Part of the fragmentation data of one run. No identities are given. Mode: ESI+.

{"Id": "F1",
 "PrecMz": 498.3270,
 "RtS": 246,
 "mz": [89.061, 102.068, 124.083, 133.087, 146.095, 155.100, 175.104, 177.110, 199.132, 200.136, 221.144, 229.145, 265.086, 331.210, 375.238, 463.293, 464.283, 498.326],
 "h": [12, 6, 4, 12, 4, 5, 3, 8, 100, 17, 6, 7, 4, 8, 4, 17, 6, 19]}

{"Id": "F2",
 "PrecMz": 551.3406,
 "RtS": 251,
 "mz": [89.061, 111.074, 133.086, 161.117, 173.118, 177.113, 199.133, 200.134, 210.120, 221.138, 291.828, 299.179, 309.189, 331.207, 548.315, 549.279, 549.323, 551.338],
 "h": [10, 4, 21, 4, 7, 5, 100, 11, 5, 4, 4, 6, 5, 7, 25, 7, 5, 4]}

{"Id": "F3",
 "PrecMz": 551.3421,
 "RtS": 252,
 "mz": [102.070, 131.078, 133.087, 155.098, 166.079, 177.118, 183.140, 199.134, 200.137, 229.139, 243.157, 288.195, 299.175, 307.048, 327.195, 390.104, 548.310, 549.346],
 "h": [10, 4, 7, 5, 4, 9, 6, 100, 24, 4, 6, 6, 6, 4, 5, 4, 25, 9]}

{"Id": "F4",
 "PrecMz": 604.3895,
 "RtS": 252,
 "mz": [80.057, 89.059, 90.062, 102.068, 131.070, 133.085, 146.093, 155.103, 175.093, 177.113, 190.126, 199.132, 243.160, 302.168, 551.347, 591.332, 602.034, 604.393],
 "h": [11, 50, 9, 13, 11, 40, 12, 13, 12, 45, 9, 100, 11, 9, 28, 13, 11, 19]}

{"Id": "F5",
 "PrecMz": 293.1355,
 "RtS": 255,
 "mz": [123.116, 133.088, 137.132, 137.962, 141.069, 151.115, 159.114, 165.087, 207.971, 210.077, 211.128, 215.093, 216.005, 232.117, 233.110, 271.113, 275.262, 293.133],
 "h": [6, 7, 10, 7, 6, 6, 5, 9, 6, 6, 6, 8, 6, 5, 12, 6, 8, 100]}

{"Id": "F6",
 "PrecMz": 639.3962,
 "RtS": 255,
 "mz": [89.061, 102.067, 133.085, 155.096, 177.110, 180.104, 188.101, 199.133, 200.136, 221.139, 229.141, 287.177, 331.206, 356.173, 635.353, 636.242, 636.368, 637.367],
 "h": [10, 7, 23, 9, 8, 13, 11, 100, 11, 7, 7, 8, 10, 5, 9, 7, 92, 23]}

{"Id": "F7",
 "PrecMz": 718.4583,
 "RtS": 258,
 "mz": [89.061, 109.099, 123.927, 133.085, 199.133, 200.136, 215.131, 243.164, 285.172, 449.548, 486.209, 535.229, 683.436, 684.431, 715.206, 715.321, 716.362, 718.465],
 "h": [8, 4, 6, 19, 100, 12, 5, 7, 4, 6, 5, 5, 6, 6, 6, 6, 7, 68]}

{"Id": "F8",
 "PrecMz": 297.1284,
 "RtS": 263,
 "mz": [85.988, 95.082, 135.111, 153.123, 154.130, 155.977, 161.063, 179.114, 211.129, 237.105, 237.135, 239.237, 251.082, 252.190, 273.988, 294.199, 295.151, 297.132],
 "h": [5, 8, 6, 9, 6, 5, 7, 7, 6, 9, 5, 6, 6, 7, 6, 6, 100, 79]}

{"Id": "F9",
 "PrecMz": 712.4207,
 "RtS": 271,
 "mz": [79.061, 87.045, 133.082, 147.065, 177.114, 199.127, 221.137, 255.164, 276.158, 295.176, 324.204, 510.015, 631.364, 688.048, 709.306, 709.424, 709.459, 712.418],
 "h": [9, 9, 13, 6, 10, 9, 9, 6, 6, 14, 9, 8, 11, 7, 10, 10, 10, 100]}

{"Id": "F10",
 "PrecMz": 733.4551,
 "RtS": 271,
 "mz": [89.059, 143.087, 143.108, 144.108, 147.066, 171.136, 177.115, 199.092, 213.145, 215.141, 221.138, 275.184, 292.171, 385.195, 389.233, 541.266, 575.906, 731.350],
 "h": [23, 25, 100, 17, 11, 11, 38, 12, 18, 11, 18, 13, 11, 14, 12, 14, 15, 15]}

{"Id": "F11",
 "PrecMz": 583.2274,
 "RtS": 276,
 "mz": [89.056, 129.068, 133.085, 143.087, 155.100, 183.135, 201.127, 227.781, 235.796, 265.107, 404.180, 439.252, 463.186, 464.201, 469.192, 523.218, 558.034, 583.229],
 "h": [12, 12, 21, 9, 9, 8, 12, 9, 7, 7, 7, 7, 9, 8, 7, 17, 11, 100]}

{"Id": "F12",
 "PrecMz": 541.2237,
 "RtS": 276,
 "mz": [87.045, 89.059, 115.077, 133.090, 142.099, 146.097, 157.108, 159.115, 199.133, 210.116, 219.137, 361.166, 421.186, 481.204, 501.294, 534.267, 539.207, 541.222],
 "h": [11, 9, 14, 20, 9, 8, 8, 11, 10, 8, 9, 9, 14, 11, 10, 14, 15, 100]}

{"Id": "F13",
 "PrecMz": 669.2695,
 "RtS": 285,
 "mz": [89.062, 102.068, 133.088, 146.096, 213.066, 222.148, 225.194, 331.196, 464.216, 482.278, 523.295, 549.231, 609.251, 666.370, 666.709, 666.831, 666.892, 669.276],
 "h": [14, 9, 12, 7, 7, 9, 9, 7, 8, 7, 7, 18, 25, 8, 10, 12, 8, 100]}

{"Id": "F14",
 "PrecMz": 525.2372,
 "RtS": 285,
 "mz": [117.067, 133.082, 135.078, 161.135, 225.184, 227.166, 230.106, 241.181, 243.085, 277.165, 347.182, 405.182, 407.204, 427.115, 465.211, 466.233, 523.285, 523.552],
 "h": [39, 37, 39, 35, 45, 33, 31, 79, 31, 38, 70, 46, 65, 31, 100, 52, 68, 36]}

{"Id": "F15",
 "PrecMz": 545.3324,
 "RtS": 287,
 "mz": [89.061, 129.066, 133.080, 133.100, 141.128, 177.108, 180.097, 183.127, 207.784, 225.190, 290.184, 300.198, 399.138, 421.385, 500.925, 543.397, 543.638, 545.330],
 "h": [13, 11, 12, 13, 16, 12, 11, 13, 16, 14, 11, 11, 13, 11, 11, 12, 12, 100]}

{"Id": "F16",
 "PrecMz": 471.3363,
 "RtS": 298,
 "mz": [89.060, 133.086, 171.138, 172.141, 453.306, 454.309, 469.205, 471.338],
 "h": [2, 4, 100, 10, 18, 5, 3, 3]}

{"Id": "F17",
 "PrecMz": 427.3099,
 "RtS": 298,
 "mz": [89.061, 171.138, 172.140, 409.278, 410.282],
 "h": [2, 100, 12, 16, 5]}

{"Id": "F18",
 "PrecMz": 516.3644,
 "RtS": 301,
 "mz": [89.060, 133.086, 171.138, 172.141, 177.112, 497.332, 498.335, 514.359],
 "h": [4, 4, 100, 12, 2, 21, 5, 26]}

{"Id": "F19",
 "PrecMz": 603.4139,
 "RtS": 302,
 "mz": [89.060, 133.086, 171.138, 172.141, 585.385, 586.390, 603.414],
 "h": [5, 6, 100, 11, 13, 5, 14]}

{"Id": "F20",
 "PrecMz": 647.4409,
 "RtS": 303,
 "mz": [89.059, 133.085, 171.138, 172.141, 177.113, 629.411, 630.414, 647.440],
 "h": [7, 7, 100, 11, 3, 21, 7, 34]}

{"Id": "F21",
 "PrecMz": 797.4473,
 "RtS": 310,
 "mz": [89.061, 133.085, 145.102, 171.139, 173.132, 179.117, 199.137, 215.128, 225.006, 234.165, 297.187, 473.239, 547.276, 739.444, 793.509, 794.474, 795.507, 797.452],
 "h": [6, 6, 4, 10, 13, 4, 16, 6, 6, 5, 7, 5, 4, 5, 8, 8, 4, 100]}

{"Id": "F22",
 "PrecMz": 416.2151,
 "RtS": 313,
 "mz": [119.085, 120.089, 129.054, 135.080, 136.082, 416.216],
 "h": [100, 14, 3, 17, 2, 6]}

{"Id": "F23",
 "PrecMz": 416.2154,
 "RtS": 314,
 "mz": [107.084, 119.085, 120.089, 129.054, 135.080, 281.137, 416.215],
 "h": [2, 100, 11, 2, 14, 2, 4]}

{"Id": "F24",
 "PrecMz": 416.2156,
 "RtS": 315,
 "mz": [107.087, 119.085, 120.089, 133.065, 135.080, 416.213],
 "h": [3, 100, 12, 2, 13, 3]}

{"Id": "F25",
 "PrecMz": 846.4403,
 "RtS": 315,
 "mz": [119.086, 120.089, 129.053, 135.080, 147.065, 243.155, 281.137, 415.212, 416.215, 432.236, 433.248, 437.189, 533.346, 571.328, 687.347, 763.563, 784.881, 843.347],
 "h": [73, 23, 5, 41, 6, 5, 16, 100, 33, 31, 6, 12, 5, 5, 5, 5, 5, 7]}

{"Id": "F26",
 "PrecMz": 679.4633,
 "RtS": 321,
 "mz": [89.059, 133.085, 157.098, 199.148, 200.153, 219.141, 321.237, 330.217, 335.162, 339.253, 357.144, 371.162, 441.229, 559.283, 598.067, 647.332, 677.409, 679.459],
 "h": [3, 4, 2, 3, 2, 2, 2, 2, 5, 3, 5, 2, 2, 3, 2, 2, 4, 100]}

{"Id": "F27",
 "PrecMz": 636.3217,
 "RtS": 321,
 "mz": [119.087, 129.069, 199.147, 200.155, 257.194, 259.167, 260.174, 273.191, 317.206, 319.190, 557.287, 558.291, 559.272, 579.282, 580.287, 581.257, 634.386, 636.330],
 "h": [38, 31, 100, 34, 51, 62, 50, 30, 33, 35, 82, 33, 76, 66, 35, 36, 42, 30]}

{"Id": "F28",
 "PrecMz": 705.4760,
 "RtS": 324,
 "mz": [149.134, 163.151, 195.137, 215.179, 221.150, 243.210, 261.186, 339.268, 357.278, 358.282, 359.286, 375.287, 376.293],
 "h": [2, 3, 4, 5, 2, 2, 2, 6, 100, 29, 3, 13, 2]}

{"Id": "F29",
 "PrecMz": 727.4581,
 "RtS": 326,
 "mz": [89.060, 171.115, 323.262, 339.258, 357.277, 358.288, 359.284, 412.336, 413.268, 414.271, 415.283, 416.286, 433.291, 665.312, 723.412, 724.332, 724.414, 725.340],
 "h": [7, 3, 10, 4, 4, 3, 4, 3, 4, 3, 100, 28, 11, 3, 3, 5, 7, 12]}

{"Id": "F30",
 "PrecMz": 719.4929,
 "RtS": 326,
 "mz": [131.091, 135.113, 159.115, 161.133, 163.147, 171.138, 207.136, 215.183, 221.151, 261.183, 321.256, 337.254, 339.268, 355.266, 357.279, 358.281, 375.290, 410.328],
 "h": [3, 3, 4, 6, 4, 4, 4, 3, 5, 3, 3, 4, 8, 6, 100, 25, 12, 15]}

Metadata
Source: Homo sapiens
Mass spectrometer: maXis impact HD
Method: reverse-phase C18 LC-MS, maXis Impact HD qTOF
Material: stool (fecal swab)
Extract: 90% ethanol-water
Title: American Gut Phase 1 - Metabolomics
